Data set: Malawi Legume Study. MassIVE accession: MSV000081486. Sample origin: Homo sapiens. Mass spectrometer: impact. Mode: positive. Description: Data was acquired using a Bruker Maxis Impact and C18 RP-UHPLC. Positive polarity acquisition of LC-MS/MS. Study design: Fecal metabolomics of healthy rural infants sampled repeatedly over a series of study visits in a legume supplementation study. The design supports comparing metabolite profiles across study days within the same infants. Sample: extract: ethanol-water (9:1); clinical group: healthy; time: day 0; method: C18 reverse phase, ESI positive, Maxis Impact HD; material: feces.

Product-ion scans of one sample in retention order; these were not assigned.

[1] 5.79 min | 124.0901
124.0870(100.0), 97.0316(2.9), 84.9584(7.3), 83.0597(3.2)

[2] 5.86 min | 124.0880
124.0874(100.0), 113.0452(4.6), 99.9480(3.1), 97.0997(2.3), 90.9471(3.1), 83.0606(2.9)

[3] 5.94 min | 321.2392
321.2436(100.0), 319.2072(13.4), 299.2175(5.3), 299.0864(6.2), 284.0912(5.0), 281.2504(12.8), 263.2491(10.3), 263.2122(8.1), 225.1891(5.6), 214.1176(6.9), 212.9968(8.8), 204.0515(7.2), 201.0249(7.2), 194.9428(6.9), 193.0412(6.9), 184.0960(5.6), 179.1396(7.5), 167.1762(10.0), 165.0365(9.4), 151.1478(5.3), 125.1340(9.1), 95.0893(10.3), 83.0891(11.2)

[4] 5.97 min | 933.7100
637.4612(7.7), 636.4615(40.1), 635.4568(84.1), 374.2294(2.4), 373.2248(11.6), 359.2097(2.3), 357.2187(3.7), 356.2188(21.4), 355.2159(100.0), 343.2223(16.0), 338.2084(11.5), 337.2054(48.5), 320.1989(2.3), 319.1939(9.5), 261.1018(9.3), 243.0938(4.0)

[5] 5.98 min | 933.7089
637.4639(8.2), 636.4602(36.3), 635.4573(100.0), 373.2262(7.2), 357.2224(3.5), 356.2178(17.0), 355.2155(87.1), 343.2248(9.7), 338.2095(9.7), 337.2068(42.1), 319.1967(8.8), 261.1010(6.2), 243.0898(7.3)

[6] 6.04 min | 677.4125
677.4117(62.2), 675.3576(5.5), 637.3508(5.3), 636.4954(4.7), 631.4041(10.2), 630.3046(5.3), 615.5737(4.5), 589.3623(4.5), 565.5026(4.4), 554.2715(7.5), 539.5296(4.5), 538.4983(8.5), 523.9246(5.1), 465.0281(4.4), 381.0134(5.3), 366.1383(29.8), 365.1341(100.0), 359.1888(5.3), 355.2236(5.8), 338.1114(16.9), 337.1051(58.3), 316.9965(6.4), 261.9733(8.7), 250.0656(5.5), 214.0315(6.4), 140.0381(4.4), 124.9983(6.2), 87.0429(7.8)

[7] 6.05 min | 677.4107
677.4092(48.5), 675.5460(3.7), 674.7031(3.4), 674.4866(3.9), 673.3291(3.1), 665.3660(4.4), 631.4052(9.0), 538.5021(3.3), 537.5026(6.5), 531.0063(3.9), 476.2334(3.8), 418.8972(3.1), 366.1410(17.2), 365.1379(100.0), 355.2341(4.6), 344.2212(3.4), 340.0372(3.5), 338.1079(12.0), 337.1053(55.4), 334.2049(2.8), 332.8610(3.7), 293.2195(3.1), 269.2661(2.9), 242.2839(5.6), 237.1431(3.4), 184.0742(2.8), 97.9946(3.2), 89.0612(3.9)

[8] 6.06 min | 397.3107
395.3809(32.9), 395.2654(32.9), 381.2114(42.1), 380.3132(27.6), 378.2540(31.6), 374.9428(42.1), 364.1523(30.3), 355.2267(36.8), 340.2437(30.3), 337.2036(35.5), 337.1068(100.0), 334.1026(27.6), 262.9724(29.0), 262.9247(27.6), 259.0704(30.3), 258.2238(29.0), 252.0741(29.0), 247.1762(40.8), 215.1381(30.3), 204.1854(31.6), 203.1798(38.2), 197.1166(35.5), 194.8920(27.6), 185.1204(29.0), 175.1388(34.2), 149.0986(26.3), 97.0957(36.8), 85.0304(82.9)

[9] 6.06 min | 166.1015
162.0004(10.3), 150.0703(8.9), 150.0551(10.3), 140.0287(11.3), 127.0853(16.0), 125.9863(24.4), 125.0882(20.7), 124.0881(100.0), 120.0791(11.3), 107.0609(11.7), 107.0397(9.9), 84.9604(46.0), 84.0643(15.0), 80.9473(9.4)

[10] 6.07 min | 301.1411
301.1395(100.0), 299.1553(5.8), 282.2726(7.4), 279.1869(9.6), 267.1788(4.4), 259.0201(6.3), 258.2500(6.6), 256.2425(7.7), 254.1915(5.5), 242.2844(6.9), 237.0645(12.4), 227.1599(6.9), 224.0320(5.5), 220.0176(8.0), 199.0610(6.1), 190.0178(5.0), 186.0811(6.6), 160.0753(5.5), 159.0125(5.2), 155.0862(5.0), 147.0779(6.6), 137.0989(9.9), 120.0798(6.1), 107.0823(6.1), 105.0396(8.0), 83.0829(8.8)

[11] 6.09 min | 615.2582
577.3013(6.6), 540.0190(8.0), 480.9348(6.3), 456.0019(7.3), 338.1087(32.1), 337.1070(100.0), 337.0450(9.0), 331.9546(10.7), 329.9605(7.3), 325.1467(6.8), 317.1276(8.8), 307.2673(7.8), 299.1363(10.9), 297.0620(6.3), 287.9431(10.2), 285.0280(5.8), 257.2256(6.1), 249.9003(6.1), 248.9100(5.8), 246.9215(14.6), 245.9292(8.5), 245.1403(7.8), 237.0538(7.8), 214.9391(6.3), 202.0832(7.3), 197.0040(6.1), 187.1097(7.5), 185.9517(6.1)

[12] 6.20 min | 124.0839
124.0863(100.0), 122.1929(2.8)

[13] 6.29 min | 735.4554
735.4500(100.0), 733.5110(7.5), 732.5320(11.1), 691.4597(7.7), 690.0173(7.3), 689.4543(18.9), 687.7280(6.5), 619.3492(6.5), 546.9725(6.5), 531.3810(7.3), 524.4813(8.0), 425.1761(7.0), 423.2294(8.5), 387.1675(6.1), 365.1329(9.4), 339.2241(7.3), 333.9546(6.1), 286.9944(5.6), 267.2808(6.1), 184.0715(35.1), 168.0732(6.1), 160.0499(6.3), 139.0666(5.6), 133.0851(9.4), 124.9986(5.6), 111.1152(6.5), 106.1126(5.8), 88.0461(7.0)

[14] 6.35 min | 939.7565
642.4716(2.2), 641.4943(9.2), 640.4914(30.0), 639.4899(100.0), 376.2454(4.2), 375.2420(26.5), 358.2355(5.3), 357.2306(39.6), 345.2400(12.4), 340.2238(7.4), 339.2210(44.8), 321.2101(11.0)

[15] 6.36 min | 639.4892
639.4858(63.0), 637.4103(2.9), 429.1791(2.4), 405.2304(3.8), 405.1907(3.7), 377.1947(2.9), 376.2401(4.3), 375.2432(32.1), 359.2422(9.4), 358.2381(19.2), 357.2290(89.0), 341.2184(6.6), 340.2286(12.0), 339.2215(54.9), 339.0472(3.5), 338.9855(2.9), 338.1055(12.5), 337.9649(4.1), 337.2036(2.5), 337.1045(100.0), 325.2351(3.1), 323.1924(2.9), 321.2092(20.4), 277.0145(2.8), 269.1172(2.3), 265.1165(3.7), 243.1712(2.5), 225.0722(3.1)

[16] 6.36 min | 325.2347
325.2373(79.6), 323.2571(100.0), 323.1550(4.1), 307.2880(2.3), 284.2623(5.2), 283.2609(29.7), 265.2511(13.0), 247.2425(11.2), 241.2018(2.6), 213.1864(3.1), 209.1858(3.9), 181.1595(3.0), 177.1532(2.5), 177.1291(2.2), 171.1391(2.5), 163.1492(2.5), 157.1236(2.3), 153.1269(2.7), 149.1325(2.8), 139.1131(7.5), 129.0918(6.3), 121.0995(7.2), 109.1026(3.9), 107.0857(2.8), 101.0578(2.6), 100.0752(2.2), 83.0874(3.9), 77.0068(2.1)

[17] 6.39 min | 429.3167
429.3157(100.0), 427.3633(18.1), 427.2764(5.6), 427.2492(6.7), 426.3506(5.6), 386.0176(4.2), 345.2327(6.0), 340.2263(11.3), 339.3064(9.0), 339.2818(11.3), 339.2181(13.7), 339.1524(5.8), 327.1445(4.6), 325.2039(6.5), 307.3086(4.2), 303.1877(11.8), 303.1421(4.6), 295.1529(4.4), 267.8644(8.1), 247.1749(7.9), 217.0166(3.9), 151.0756(4.4), 149.0566(4.6), 139.1088(5.8), 137.0023(5.8), 116.9944(7.6), 95.0774(6.7), 85.0310(6.7)

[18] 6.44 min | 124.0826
124.0861(100.0), 107.0598(3.8), 84.9622(2.2), 84.0585(4.0), 83.0613(5.9)

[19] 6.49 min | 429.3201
429.3152(100.0), 427.3627(16.4), 427.3151(5.2), 427.2060(5.0), 427.0946(5.2), 426.3547(13.2), 405.1031(5.0), 370.2026(5.0), 348.2947(5.0), 348.0549(4.8), 267.1734(5.2), 260.1195(10.0), 243.1338(5.2), 229.0810(4.3), 227.1317(5.0), 217.9057(5.0), 217.1035(5.5), 203.0917(6.4), 198.0901(4.8), 171.0284(6.1), 166.0857(14.8), 151.0771(4.3), 143.0799(5.2), 120.0792(6.4), 109.1006(5.7), 85.0294(14.3), 82.9452(4.8), 80.9475(3.9)

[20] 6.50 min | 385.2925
385.2917(100.0), 371.2277(4.2), 357.2321(3.7), 343.8355(7.9), 332.3013(4.2), 327.2775(3.9), 324.3298(4.8), 323.3047(3.5), 321.9899(5.0), 305.1410(3.3), 288.9734(5.2), 285.0644(3.3), 275.2177(3.9), 254.0898(4.4), 237.1101(4.6), 205.8798(5.6), 195.9756(4.1), 130.0919(6.2), 123.0812(11.4), 99.0441(4.2)

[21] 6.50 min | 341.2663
341.2650(91.2), 339.1690(4.8), 339.1152(48.5), 327.1991(7.0), 326.3006(6.7), 325.3346(7.6), 323.1748(9.1), 318.6864(6.4), 308.2273(5.8), 294.1309(8.8), 285.1465(5.5), 283.1136(9.7), 283.0211(5.8), 275.0303(7.0), 224.0509(7.9), 219.1014(5.2), 214.0880(5.5), 205.1213(5.5), 167.0099(6.1), 164.0820(5.5), 163.0760(100.0), 139.1466(4.8), 125.0365(5.2), 105.0305(16.4), 80.9473(5.5), 77.0079(8.2), 76.0379(7.6)

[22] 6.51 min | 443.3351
443.3341(100.0), 441.2992(5.8), 423.3217(9.0), 400.0701(6.4), 398.2794(7.7), 354.2079(11.4), 349.8001(5.8), 347.3242(6.4), 329.6648(5.8), 325.2187(8.0), 321.2458(7.7), 315.1963(6.4), 284.0387(10.1), 268.2969(9.8), 264.1194(5.8), 247.0422(6.9), 239.2404(7.2), 204.9900(6.1), 182.0820(11.1), 171.0630(5.6), 166.0577(11.9), 165.0905(8.5), 165.0567(9.6), 155.0882(5.8), 142.0898(7.2), 117.0911(5.6), 82.9402(5.8), 81.0755(7.4)

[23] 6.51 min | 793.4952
793.4956(100.0), 790.5803(7.9), 789.5419(12.0), 749.5159(6.7), 748.4815(10.7), 747.4798(20.1), 725.5622(6.2), 705.4398(5.6), 626.1084(5.8), 561.0627(5.8), 538.5175(7.2), 481.2225(7.4), 480.8717(5.6), 410.1972(6.2), 371.1930(5.8), 369.2118(5.3), 351.2536(6.2), 343.2706(5.3), 306.1407(8.3), 300.1595(6.2), 226.1164(9.5), 204.1284(7.2), 184.0764(7.4), 184.0531(5.3), 177.1099(8.3), 147.0120(5.6), 117.0887(5.6), 104.1046(6.5)

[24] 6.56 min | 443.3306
443.3358(100.0), 441.8070(2.9), 441.3230(2.6), 424.2225(4.0), 415.9834(2.6), 408.1030(2.6), 398.2703(2.6), 387.3388(5.0), 383.1028(3.5), 375.0545(2.6), 373.9160(4.8), 367.2020(3.1), 343.1558(2.6), 339.1960(3.9), 333.1072(3.4), 330.8848(2.7), 318.3084(3.2), 311.8811(3.2), 275.1194(2.9), 254.1138(4.0), 231.0011(4.3), 205.1306(3.5), 191.9254(3.5), 188.0286(3.1), 183.0721(3.1), 140.1668(3.2), 139.9938(2.7), 137.0559(4.3)

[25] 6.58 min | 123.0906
123.0906(100.0), 107.0594(25.0), 83.0565(37.5)

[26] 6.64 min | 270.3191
256.0901(26.5), 255.2350(42.7), 254.2448(60.3), 230.2184(41.2), 230.1373(100.0), 229.1485(33.8), 229.1224(29.4), 221.1178(64.7), 205.0514(30.9), 191.1755(23.5), 163.0765(50.0), 156.0124(23.5), 154.9420(36.8), 149.0383(36.8), 148.0780(41.2), 130.9979(42.7), 126.0358(52.9), 125.0944(36.8), 123.0299(36.8), 99.1147(30.9), 93.0720(42.7), 85.1003(27.9), 79.0565(27.9)

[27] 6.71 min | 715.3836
642.7065(3.7), 627.0947(3.4), 625.4006(3.4), 623.0322(3.5), 595.2878(3.4), 577.1766(5.5), 514.8082(4.2), 455.9719(3.1), 425.0945(3.2), 418.9404(3.2), 401.2678(12.1), 399.2189(7.5), 380.2160(3.7), 365.1329(5.4), 359.1925(4.5), 343.1893(3.9), 339.1086(4.6), 338.1104(25.6), 337.1046(100.0), 337.0131(3.5), 314.9991(3.1), 277.0299(3.1), 217.0626(3.4), 211.0325(3.2), 164.9252(4.5), 133.0977(4.5), 104.1099(5.1), 93.1074(4.1)

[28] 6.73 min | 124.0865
124.0876(100.0), 80.0521(2.2)

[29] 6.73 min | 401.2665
401.2691(74.2), 399.4161(5.1), 399.3070(100.0), 399.2234(5.9), 399.1787(5.6), 394.3093(2.3), 374.7633(3.0), 348.2292(3.4), 347.3299(2.5), 341.2684(3.8), 331.2257(3.0), 311.9420(2.7), 310.2902(2.7), 296.2232(4.0), 285.1175(4.5), 276.1684(4.1), 233.1118(4.1), 224.1223(4.2), 211.9697(3.5), 190.9926(3.5), 144.1016(3.5), 137.1304(2.8), 137.0188(4.9), 129.0807(4.4), 111.0973(2.7), 87.0339(4.1), 86.0349(5.2), 85.0285(4.1)

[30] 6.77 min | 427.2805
427.2777(100.0), 425.2599(6.6), 425.2230(6.0), 409.2745(6.8), 405.1640(6.6), 393.2227(6.0), 374.7626(7.9), 359.1900(6.8), 357.2379(7.4), 347.0462(13.7), 341.0191(5.5), 338.1156(5.5), 319.1836(5.5), 314.1975(7.4), 311.2982(5.2), 301.0659(6.8), 269.1295(4.6), 261.2176(5.2), 257.1005(8.2), 233.0744(5.5), 229.1896(7.4), 179.0957(5.5), 151.1489(5.5), 144.1022(10.1), 138.0827(7.1), 135.1167(7.1), 121.0962(4.6), 85.0265(14.2)

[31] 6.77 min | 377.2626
377.2657(100.0), 375.2660(10.9), 375.0605(5.9), 374.7583(5.3), 359.2321(3.4), 357.9832(4.2), 343.1802(3.1), 341.1102(3.2), 337.1125(4.2), 335.1888(4.4), 334.6740(5.7), 325.1794(4.8), 305.2935(3.6), 276.9539(3.4), 233.1587(4.8), 227.1289(4.4), 226.9880(3.1), 195.1250(6.3), 194.9375(3.2), 167.0593(4.4), 161.1325(4.2), 150.0100(5.5), 149.0605(7.3), 148.0084(3.6), 89.0564(3.6)

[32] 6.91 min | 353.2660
353.2652(100.0), 351.2861(4.3), 351.1196(3.2), 335.3083(5.2), 335.2373(3.8), 335.0365(3.2), 332.2988(2.9), 331.2973(7.2), 325.1336(4.4), 324.3183(6.0), 321.1995(3.4), 265.0254(4.1), 243.1798(3.5), 233.0463(2.6), 231.1441(4.1), 226.9557(3.5), 225.1709(2.6), 224.1354(3.2), 210.9902(3.7), 207.0350(6.1), 204.0619(4.3), 183.1381(3.2), 178.0058(2.7), 149.0727(4.4), 131.0903(3.8), 103.0387(4.6), 99.0273(3.5), 90.9769(3.1)

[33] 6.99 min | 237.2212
237.2229(100.0), 221.1763(7.7), 220.2136(14.6), 219.2091(31.9), 208.0078(8.4), 197.1034(5.0), 191.1702(6.8), 191.0609(7.4), 181.0787(7.4), 179.1784(17.7), 179.1217(6.2), 177.1623(5.3), 168.1486(6.2), 163.1505(6.2), 160.0036(7.4), 150.0682(7.1), 135.1259(7.7), 125.1302(8.7), 125.0989(12.4), 121.0995(18.9), 113.0992(6.8), 105.0710(9.0), 99.0816(13.3), 97.1041(9.6), 97.0690(9.0), 85.0991(10.5), 83.0867(27.6), 81.0713(13.3)

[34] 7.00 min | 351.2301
351.2322(100.0), 349.2360(5.5), 349.2034(7.0), 349.1591(5.8), 349.0774(4.3), 335.1578(4.8), 331.3098(5.8), 331.2120(12.3), 329.1562(13.3), 327.1601(7.5), 313.2061(8.4), 311.1929(7.5), 267.1222(8.7), 251.1372(4.8), 230.1374(4.8), 229.1465(12.5), 223.0453(4.6), 213.1127(8.2), 189.0118(4.3), 172.0865(5.3), 161.1221(4.3), 151.0957(8.2), 149.0969(10.4), 149.0122(5.1), 133.0967(6.0), 105.0312(5.3), 85.1003(4.6), 77.0018(5.8)

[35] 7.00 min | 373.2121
373.2144(100.0), 371.2783(5.7), 370.2853(8.7), 360.7731(9.5), 359.7844(6.5), 353.2719(4.6), 338.9727(5.7), 330.0438(7.9), 306.1387(6.0), 295.1937(5.1), 286.1272(6.5), 267.0270(5.7), 255.1667(4.9), 241.1529(5.4), 228.9770(4.9), 223.1106(14.4), 220.0851(4.9), 218.1178(6.8), 201.1249(7.3), 187.1532(7.0), 187.1003(6.5), 186.0993(10.3), 167.0172(4.6), 159.0059(5.1), 149.0621(8.9), 123.1083(5.1), 113.1320(5.4), 85.0293(6.0)

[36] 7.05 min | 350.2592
350.2608(100.0), 332.2818(4.9), 332.2151(4.3), 331.2918(5.6), 331.2166(33.4), 318.9625(4.3), 317.1674(4.9), 313.2753(37.8), 313.2388(7.4), 313.2110(11.5), 257.2486(4.0), 240.2420(8.8), 239.2368(33.8), 232.9927(4.5), 231.1396(12.3), 224.0611(4.1), 223.0497(5.1), 180.1779(4.4), 135.0547(4.1), 132.0021(4.1), 131.0837(3.9), 131.0030(6.8), 112.0308(11.1), 100.9918(4.8), 95.0843(4.7), 85.1020(6.7), 83.0902(7.5), 81.0673(5.5)

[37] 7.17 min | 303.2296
303.2258(100.0), 301.0854(4.8), 263.0758(6.1), 261.1802(5.3), 259.1140(6.1), 242.1080(4.0), 231.1240(6.1), 222.0934(4.8), 191.1805(4.8), 181.1075(4.5), 105.0696(5.3), 103.0531(12.6)

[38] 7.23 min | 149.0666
133.0796(21.1), 120.0338(13.8), 106.0479(21.1), 105.0358(100.0), 95.0497(26.8)

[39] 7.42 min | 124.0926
107.0603(66.7), 95.0623(64.1), 93.9574(71.8), 83.0637(100.0)

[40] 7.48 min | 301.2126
301.2126(100.0), 299.2892(1.5), 299.2655(1.3), 298.1303(0.9), 276.2638(8.1), 259.2592(3.3), 259.2339(3.5), 259.0822(1.0), 258.2533(16.5), 257.2449(1.8), 243.1179(0.8), 242.0945(0.8), 241.2431(0.7), 241.0416(0.8), 240.2390(3.9), 240.0865(0.8), 239.2386(3.3), 231.7668(0.9), 180.1794(0.8), 155.1818(1.0), 111.0781(1.0), 109.1012(1.6), 99.9777(0.8), 97.1070(0.8), 95.0882(1.8), 89.0619(1.4), 85.1029(3.5), 84.0865(1.1)

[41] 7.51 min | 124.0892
124.0874(100.0), 122.0829(1.3), 116.9722(1.1), 97.0993(1.0), 96.0818(0.9), 83.0612(5.9)

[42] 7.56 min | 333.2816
333.2831(10.8), 331.2036(5.8), 313.3252(3.7), 310.9284(4.7), 308.9000(9.2), 298.9903(3.1), 293.2650(3.1), 284.2989(5.0), 267.2628(4.2), 266.0719(3.7), 248.8650(2.8), 229.0762(3.1), 217.9948(3.7), 215.8036(4.2), 207.1225(5.7), 196.0746(4.7), 191.1395(3.1), 189.1218(3.5), 175.1442(2.8), 175.1204(3.1), 163.1144(3.2), 152.1155(2.8), 149.0598(100.0), 123.1176(6.1), 115.0735(3.2), 109.1021(2.9), 107.0843(2.8), 89.0592(4.0)

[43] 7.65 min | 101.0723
101.0706(100.0), 89.0080(8.9)

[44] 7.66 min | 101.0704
101.0714(100.0), 98.0091(9.2)

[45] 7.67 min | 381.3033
381.2999(100.0), 379.3318(2.9), 363.2610(2.8), 359.2000(4.0), 347.3482(3.8), 339.1824(8.2), 336.0375(3.8), 325.1406(5.6), 317.0997(2.8), 246.9228(4.2), 212.0379(3.7), 206.9950(2.8), 199.1665(2.8), 189.0073(4.8), 177.0146(5.9), 174.9877(2.8), 170.9930(2.9), 166.0525(4.2), 163.0810(3.2), 159.0525(4.2), 157.0211(3.7), 153.0129(5.1), 149.0277(3.4), 127.1087(3.7), 123.0766(3.4), 109.1013(5.9), 89.0568(4.1), 83.0660(6.4)

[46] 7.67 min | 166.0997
166.0970(100.0), 151.0073(3.8), 149.1284(4.2), 149.0883(2.7), 149.0653(2.5), 148.0912(8.4), 125.0748(12.8), 124.0878(64.1), 124.0564(3.5), 121.9742(2.7), 120.0782(4.2), 115.9655(2.4), 108.0650(3.9), 107.0630(4.8), 103.0546(2.4), 84.0430(3.0), 79.9405(4.5)

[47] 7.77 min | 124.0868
124.0873(100.0), 83.0617(2.0)

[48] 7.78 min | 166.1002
166.0980(100.0), 146.0978(2.8), 126.0663(4.0), 125.0788(11.4), 124.0863(66.0), 120.0823(4.0), 107.0657(5.8), 93.8966(5.1), 84.0429(3.9)

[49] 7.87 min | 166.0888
149.0912(3.4), 148.0881(6.4), 139.0826(2.3), 139.0480(3.4), 127.0535(2.5), 126.0674(3.4), 125.0910(7.7), 125.0726(10.1), 124.0872(100.0), 123.0961(3.6), 108.0031(3.2), 107.0547(3.4), 98.8558(3.9), 97.0800(3.4), 80.9461(4.1)

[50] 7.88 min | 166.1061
151.0879(4.4), 149.0688(3.4), 148.0879(4.0), 125.0859(15.5), 124.0866(100.0), 123.0874(5.5), 85.0380(4.0), 84.0464(5.2), 83.0613(5.3)

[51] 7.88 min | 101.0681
101.0710(100.0), 101.0136(8.5), 100.1347(5.1), 100.1132(14.4), 100.0166(7.7)
